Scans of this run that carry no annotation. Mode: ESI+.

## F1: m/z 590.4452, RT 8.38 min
mz | 99.082 | 108.087 | 115.076 | 117.090 | 137.110 | 157.126 | 166.134 | 175.135 | 180.992 | 209.061 | 233.179 | 245.111 | 397.226 | 411.375 | 587.425 | 588.425
RelativeIntensity | 2 | 4 | 2 | 4 | 3 | 3 | 2 | 3 | 5 | 3 | 3 | 3 | 3 | 5 | 100 | 36

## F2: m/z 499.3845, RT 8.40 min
mz | 381.288 | 382.292 | 415.331 | 497.317 | 497.370
RelativeIntensity | 21 | 8 | 6 | 15 | 100

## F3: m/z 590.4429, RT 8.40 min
mz | 99.084 | 115.079 | 117.094 | 149.062 | 157.118 | 180.994 | 379.214 | 411.372 | 412.375 | 533.263 | 587.426 | 588.432
RelativeIntensity | 6 | 6 | 12 | 6 | 5 | 6 | 5 | 20 | 6 | 5 | 100 | 38

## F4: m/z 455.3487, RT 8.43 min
mz | 95.087 | 107.088 | 121.101 | 123.121 | 133.103 | 149.062 | 149.136 | 183.106 | 189.171 | 199.152 | 203.184 | 297.193 | 395.303 | 435.328 | 436.339 | 437.355 | 438.359 | 452.334 | 453.303 | 453.349 | 455.344
RelativeIntensity | 4 | 4 | 4 | 5 | 4 | 5 | 4 | 3 | 4 | 4 | 5 | 4 | 4 | 5 | 4 | 11 | 4 | 5 | 5 | 15 | 100

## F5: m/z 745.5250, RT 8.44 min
mz | 310.289 | 365.145 | 742.526 | 743.477 | 743.515 | 745.523
RelativeIntensity | 1 | 1 | 1 | 2 | 2 | 100

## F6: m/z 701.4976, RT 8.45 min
mz | 175.134 | 310.289 | 337.111 | 365.144 | 698.473 | 699.484 | 701.496
RelativeIntensity | 1 | 1 | 1 | 1 | 1 | 2 | 100

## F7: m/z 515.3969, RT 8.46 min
mz | 477.337 | 478.345 | 512.352 | 513.362 | 515.397
RelativeIntensity | 3 | 3 | 3 | 16 | 100

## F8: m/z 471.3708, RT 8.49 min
mz | 123.119 | 147.122 | 215.191 | 363.186 | 368.359 | 369.365 | 468.453 | 469.335 | 469.377 | 471.375
RelativeIntensity | 5 | 7 | 5 | 5 | 7 | 5 | 9 | 6 | 16 | 100

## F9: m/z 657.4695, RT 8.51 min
mz | 337.113 | 654.459 | 655.391 | 655.458 | 657.468
RelativeIntensity | 2 | 3 | 2 | 3 | 100

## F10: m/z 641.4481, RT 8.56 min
mz | 117.094 | 175.136 | 305.159 | 638.426 | 639.457 | 641.447
RelativeIntensity | 2 | 1 | 2 | 2 | 3 | 100

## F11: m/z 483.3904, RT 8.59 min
mz | 481.369 | 483.390
RelativeIntensity | 22 | 100

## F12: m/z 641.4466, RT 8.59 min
mz | 117.095 | 175.136 | 186.129 | 305.162 | 638.422 | 638.472 | 639.400 | 641.446
RelativeIntensity | 2 | 1 | 1 | 2 | 2 | 1 | 3 | 100

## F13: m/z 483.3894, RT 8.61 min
mz | 125.097 | 481.365 | 483.391
RelativeIntensity | 3 | 23 | 100

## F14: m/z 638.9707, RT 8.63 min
mz | 117.092 | 133.089 | 305.156 | 337.109 | 447.302 | 545.380 | 635.440 | 635.487 | 637.417
RelativeIntensity | 53 | 44 | 73 | 45 | 45 | 52 | 48 | 82 | 100

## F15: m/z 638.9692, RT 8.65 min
mz | 581.308 | 635.456 | 635.500 | 636.456 | 637.352 | 637.433
RelativeIntensity | 44 | 88 | 76 | 47 | 54 | 100

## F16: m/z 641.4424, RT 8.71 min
mz | 115.077 | 133.084 | 283.268 | 305.165 | 638.423 | 638.471 | 639.386 | 639.455 | 639.900 | 641.448
RelativeIntensity | 5 | 4 | 3 | 8 | 4 | 4 | 5 | 7 | 3 | 100

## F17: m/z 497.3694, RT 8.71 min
mz | 381.287 | 382.291 | 423.296 | 494.581 | 495.356 | 497.370
RelativeIntensity | 33 | 10 | 6 | 13 | 100 | 50

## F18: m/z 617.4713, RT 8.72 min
mz | 115.077 | 289.951 | 290.937 | 311.949 | 331.953 | 337.109 | 349.971 | 351.961 | 352.954 | 353.961 | 393.978 | 411.986 | 413.982 | 415.981 | 455.994 | 457.991 | 476.000 | 477.997 | 540.014 | 541.032 | 558.026 | 614.459 | 615.453 | 617.471
RelativeIntensity | 3 | 4 | 2 | 2 | 2 | 2 | 2 | 3 | 2 | 2 | 9 | 2 | 6 | 7 | 6 | 3 | 7 | 12 | 43 | 2 | 14 | 3 | 7 | 100

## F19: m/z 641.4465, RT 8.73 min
mz | 133.089 | 305.163 | 638.414 | 638.524 | 639.382 | 639.443 | 639.922 | 641.443
RelativeIntensity | 5 | 14 | 12 | 6 | 12 | 11 | 6 | 100

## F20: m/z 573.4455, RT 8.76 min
mz | 337.106 | 411.368 | 571.425 | 573.443
RelativeIntensity | 2 | 5 | 4 | 100

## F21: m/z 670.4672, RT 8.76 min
mz | 117.093 | 447.299 | 505.339 | 621.439 | 667.375 | 667.420 | 667.524 | 668.525 | 670.468
RelativeIntensity | 2 | 1 | 1 | 1 | 2 | 4 | 11 | 5 | 100

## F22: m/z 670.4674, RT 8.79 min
mz | 117.092 | 186.128 | 389.263 | 447.303 | 505.349 | 563.390 | 622.435 | 667.413 | 667.520 | 668.434 | 668.525 | 670.467
RelativeIntensity | 1 | 1 | 1 | 1 | 1 | 1 | 1 | 2 | 5 | 1 | 2 | 100

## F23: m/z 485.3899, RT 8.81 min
mz | 483.388 | 485.389
RelativeIntensity | 14 | 100

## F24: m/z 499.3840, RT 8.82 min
mz | 381.287 | 497.290 | 497.372 | 499.386
RelativeIntensity | 4 | 3 | 11 | 100

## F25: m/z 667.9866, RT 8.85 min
mz | 157.110 | 389.262 | 407.207 | 447.302 | 505.344 | 563.384 | 664.478 | 665.503 | 666.435
RelativeIntensity | 21 | 18 | 27 | 27 | 20 | 19 | 37 | 100 | 22

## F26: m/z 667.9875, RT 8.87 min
mz | 115.078 | 371.256 | 389.250 | 664.478 | 665.383 | 665.499 | 665.947
RelativeIntensity | 29 | 22 | 29 | 54 | 25 | 100 | 22

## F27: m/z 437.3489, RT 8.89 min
mz | 95.087 | 107.087 | 109.104 | 121.104 | 123.116 | 133.100 | 135.081 | 135.119 | 137.134 | 149.099 | 149.131 | 161.134 | 173.133 | 177.167 | 187.154 | 189.165 | 191.182 | 199.155 | 213.164 | 233.188 | 235.173 | 269.237 | 287.241 | 327.271 | 419.339 | 420.344 | 423.369 | 437.348
RelativeIntensity | 2 | 2 | 2 | 1 | 1 | 1 | 1 | 2 | 2 | 2 | 1 | 1 | 1 | 1 | 2 | 2 | 2 | 1 | 1 | 2 | 3 | 1 | 4 | 2 | 3 | 1 | 1 | 100

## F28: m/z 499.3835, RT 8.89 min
mz | 459.330 | 460.332 | 461.335 | 497.287 | 497.330 | 497.383 | 499.385
RelativeIntensity | 62 | 19 | 3 | 2 | 3 | 6 | 100

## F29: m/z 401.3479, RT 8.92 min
mz | 95.089 | 107.091 | 109.104 | 121.105 | 123.119 | 145.099 | 147.119 | 151.120 | 157.102 | 159.121 | 163.116 | 173.134 | 175.116 | 177.125 | 201.168 | 203.183 | 225.170 | 247.246 | 253.197 | 271.210 | 291.273 | 365.328 | 366.331 | 383.334 | 384.339 | 399.314 | 401.349
RelativeIntensity | 6 | 6 | 6 | 7 | 11 | 6 | 12 | 7 | 10 | 13 | 6 | 5 | 20 | 8 | 6 | 7 | 5 | 5 | 7 | 7 | 8 | 17 | 10 | 27 | 9 | 56 | 100

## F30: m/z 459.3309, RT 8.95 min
mz | 135.120 | 243.211 | 301.217 | 411.370 | 412.376 | 439.369 | 440.370 | 457.348 | 459.330
RelativeIntensity | 4 | 4 | 3 | 11 | 3 | 11 | 3 | 6 | 100

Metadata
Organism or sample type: Homo sapiens
Mass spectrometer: maXis
Preparation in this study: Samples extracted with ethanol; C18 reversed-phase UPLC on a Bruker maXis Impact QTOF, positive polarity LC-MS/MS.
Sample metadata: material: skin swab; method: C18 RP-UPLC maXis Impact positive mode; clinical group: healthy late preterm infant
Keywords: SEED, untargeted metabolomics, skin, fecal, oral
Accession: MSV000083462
